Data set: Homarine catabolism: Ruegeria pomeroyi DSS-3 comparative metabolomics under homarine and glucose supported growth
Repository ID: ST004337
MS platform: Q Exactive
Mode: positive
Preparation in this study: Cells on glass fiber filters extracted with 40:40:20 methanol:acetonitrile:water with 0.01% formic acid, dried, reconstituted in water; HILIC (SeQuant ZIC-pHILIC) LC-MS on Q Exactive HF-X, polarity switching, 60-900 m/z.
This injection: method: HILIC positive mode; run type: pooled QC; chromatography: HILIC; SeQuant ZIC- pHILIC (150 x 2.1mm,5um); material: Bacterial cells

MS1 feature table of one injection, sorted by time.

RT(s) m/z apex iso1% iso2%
678 60.0672 2.4e4 - -
678 104.1073 2.3e4 - -
678 102.0342 2.3e4 - -
678 247.0933 1.9e4 - -
678 272.1425 2.4e4 - -
678 226.9897 2.1e4 - -
678 72.0450 2.1e4 - -
678 386.1916 1.8e4 - -
679 147.9650 5.1e4 - -
679 215.0877 1.9e4 - -
679 154.0441 1.7e4 - -
679 105.0449 2.9e4 - -
679 75.0559 8.6e4 - -
679 170.1305 2.8e4 - -
679 73.0403 2.6e4 - -
679 313.1431 4.2e4 - -
679 227.0411 3.0e4 - -
679 106.0528 2.2e4 - -
679 60.0672 2.2e4 - -
679 112.0621 1.9e4 - -
680 152.1007 4.2e4 - -
680 148.5290 4.0e4 - -
680 69.0454 2.3e4 - -
680 214.0064 2.3e4 - -
680 268.0602 2.2e4 - -
680 113.0460 1.9e4 - -
680 145.0971 3.0e4 - -
680 84.0579 2.5e4 - -
680 343.2953 2.3e4 - -
680 383.0409 3.5e4 - -
680 232.1194 3.4e4 - -
680 279.1588 2.6e4 - -
680 226.9855 2.2e4 - -
680 308.0907 1.9e4 - -
681 60.0581 1.4e5 - -
681 167.1544 3.0e4 - -
681 89.0714 2.9e4 - -
681 147.8920 2.6e4 - -
681 145.9854 2.5e4 - -
681 240.1422 2.4e4 - -
681 104.0373 2.2e4 - -
681 536.1651 2.0e4 - -
681 336.0871 4.1e4 - -
681 171.0459 2.2e4 - -
681 136.0217 2.1e4 - -
681 156.1016 1.9e4 - -
681 193.0277 3.6e4 - -
681 95.0860 2.5e4 - -
681 228.0345 2.9e4 - -
681 290.2685 2.7e4 - -
681 162.0087 2.0e4 - -
681 63.0641 1.8e4 - -
682 138.0913 7.6e4 - -
682 112.0508 3.5e4 - -
682 396.3946 3.0e4 - -
682 123.0806 2.7e4 - -
682 148.5294 7.3e4 - -
682 130.0862 2.5e4 - -
682 137.1155 2.4e4 - -
682 144.1017 2.2e4 - -
682 138.0658 2.1e4 - -
682 130.4362 2.1e4 - -
682 272.1426 1.9e4 - -
682 148.1878 3.8e4 - -
682 230.2477 2.0e4 - -
682 367.0935 3.1e4 - -
682 139.0501 2.3e4 - -
682 229.1988 2.2e4 - -
682 339.2638 2.0e4 - -
683 95.0496 2.8e4 - -
683 350.0552 2.3e4 - -
683 148.1126 2.1e4 - -
683 365.1048 4.0e4 - -
683 113.0712 3.3e4 - -
683 96.0448 2.6e4 - -
683 104.0595 2.6e4 - -
683 147.0916 5.7e4 - -
683 186.0163 5.0e4 - -
683 242.2225 3.1e4 - -
684 85.0419 7.1e4 - -
684 155.1543 4.1e4 - -
684 252.0788 3.7e4 - -
684 105.0451 3.7e4 - -
684 441.2588 3.6e4 - -
684 140.0500 2.4e4 - -
684 141.0003 9.0e4 - -
684 154.1339 3.8e4 - -
684 252.1440 3.6e4 - -
684 396.3942 3.0e4 - -
684 147.5959 3.0e4 - -
684 85.0418 7.3e4 - -
684 170.1176 4.3e4 - -
684 226.9863 3.7e4 - -
684 386.1917 2.6e4 - -
684 135.1017 2.3e4 - -
684 214.0062 2.2e4 - -
685 313.1431 3.3e4 - -
685 148.2283 3.2e4 - -
685 175.0711 1.2e5 - -
685 147.8922 3.9e4 - -
685 148.1890 2.9e4 - -
685 199.0436 8.3e4 - -
685 352.9085 5.8e4 - -
685 147.9734 3.9e4 - -
685 70.0658 2.6e4 - -
686 148.1548 9.0e4 - -
686 120.0778 3.5e4 - -
686 147.9294 3.0e4 - -
686 112.0395 2.7e4 - -
686 227.0337 6.2e4 - -
686 155.1544 4.2e4 - -
686 126.1026 3.8e4 - -
686 268.0601 3.7e4 - -
686 111.0919 3.3e4 - -
686 112.0508 2.7e4 - -
686 105.0446 3.8e4 - -
686 97.0844 2.8e4 - -
687 147.5932 1.1e5 - -
687 226.9856 3.7e4 - -
687 88.1127 2.8e4 - -
687 88.0762 1.1e5 - -
687 132.0565 5.1e4 - -
687 87.0922 3.8e4 - -
687 125.1074 3.2e4 - -
687 359.1477 1.0e5 - -
687 113.0713 2.7e4 - -
687 94.0656 8.3e4 - -
687 250.9877 3.1e4 - -
688 81.0453 7.7e4 - -
688 91.0295 6.9e4 - -
688 112.1123 5.2e4 - -
688 226.9832 4.3e4 - -
688 91.0547 4.2e4 - -
688 270.1480 3.7e4 - -
688 190.0500 3.7e4 - -
688 104.0595 3.7e4 - -
688 172.0602 9.9e4 - -
688 158.1541 2.9e4 - -
688 325.9966 1.3e5 - -
688 106.0866 1.2e5 - -
688 82.0657 8.9e4 - -
688 480.1131 6.4e4 - -
688 225.2072 5.4e4 - -
688 105.0450 5.3e4 - -
688 252.0789 4.1e4 - -
689 152.0472 5.4e4 - -
689 177.0619 5.2e4 - -
689 164.1009 3.0e4 - -
689 79.0422 5.1e4 - -
689 268.0599 3.3e4 - -
689 131.0472 1.4e5 - -
689 223.0964 9.2e4 - -
689 123.8480 3.4e4 - -
689 70.0662 3.0e4 - -
690 161.1070 5.9e4 - -
690 365.1053 3.5e4 - -
690 107.0607 9.1e4 - -
690 142.0504 3.7e4 - -
690 123.8938 3.1e4 - -
690 339.3448 4.8e4 - -
690 241.1543 4.2e4 - -
690 93.0407 3.8e4 - -
690 72.0814 5.7e4 - -
690 226.9858 4.6e4 - -
690 354.0584 4.4e4 - -
690 298.0521 3.2e4 - -
691 148.5295 1.4e5 - -
691 304.0147 1.2e5 - -
691 161.0918 4.2e4 - -
691 130.4359 3.0e4 - -
691 333.0601 6.8e4 - -
691 441.2594 4.4e4 - -
691 154.1340 4.0e4 - -
691 88.0398 3.0e4 - -
691 296.1166 5.5e4 - -
691 87.0558 3.9e4 - -
691 130.0777 2.8e4 - -
692 61.0485 5.5e4 - -
692 664.1154 4.5e4 - -
692 190.0499 4.4e4 - -
692 130.0222 3.7e4 - -
692 152.1003 3.2e4 - -
692 226.1799 2.9e4 - -
692 99.0557 7.1e4 - -
692 147.8920 5.7e4 - -
692 356.0266 2.3e4 - -
693 85.0513 3.7e4 - -
693 117.0660 1.4e5 - -
693 123.0999 1.1e5 - -
693 172.1159 4.7e4 - -
693 103.0523 2.6e4 - -
693 88.0510 1.9e4 - -
693 340.0804 1.9e4 - -
694 152.0313 3.0e4 - -
694 106.0527 2.0e4 - -
694 112.0508 3.4e4 - -
694 386.1915 2.4e4 - -
694 147.5930 1.1e5 - -
694 148.5296 1.0e5 - -
694 96.0812 2.5e4 - -
